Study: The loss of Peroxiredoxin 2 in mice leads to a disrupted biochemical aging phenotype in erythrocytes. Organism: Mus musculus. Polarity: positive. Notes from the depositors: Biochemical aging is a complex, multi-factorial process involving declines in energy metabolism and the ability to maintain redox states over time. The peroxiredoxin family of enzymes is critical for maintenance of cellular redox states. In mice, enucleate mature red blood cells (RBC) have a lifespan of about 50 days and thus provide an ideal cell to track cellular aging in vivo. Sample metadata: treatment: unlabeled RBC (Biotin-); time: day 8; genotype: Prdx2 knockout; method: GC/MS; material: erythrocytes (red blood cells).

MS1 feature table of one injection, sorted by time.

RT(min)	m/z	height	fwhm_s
10.41	156.3	1.4e5	1
10.41	405.1	1.6e5	1
10.41	327.1	1.5e5	2
10.41	343.2	8.1e4	1
10.41	328.0	6.5e4	1
10.42	156.0	8.0e4	2
10.43	281.1	1.0e5	4
10.43	206.4	9.6e4	2
10.44	191.1	9.2e4	4
10.44	193.1	8.8e4	2
10.45	149.1	9.5e4	2
10.45	265.1	8.8e4	1
10.45	264.2	1.4e5	1
10.45	72.2	6.9e4	1
10.46	146.7	1.7e5	2
10.46	96.0	1.3e5	2
10.48	77.2	6.8e4	3
10.51	428.4	1.7e5	1
10.51	430.4	7.0e4	1
10.51	188.1	2.4e5	1
10.51	518.3	2.0e5	1
10.51	189.2	1.4e5	1
10.52	72.0	1.9e5	1
10.52	217.3	1.2e5	1
10.52	148.1	1.1e5	2
10.52	174.2	8.0e4	1
10.52	204.2	7.8e4	1
10.52	272.3	1.0e5	1
10.52	191.1	8.0e4	4
10.54	149.1	6.8e4	3
10.56	72.4	9.6e4	2
10.56	280.8	6.5e4	2
10.56	77.3	6.9e4	1
10.57	73.8	6.4e4	3
10.58	206.7	2.6e5	2
10.59	281.2	1.4e5	1
10.59	217.3	6.4e4	1
10.60	89.3	1.3e5	1
10.60	148.1	8.4e4	1
10.60	106.0	8.0e4	1
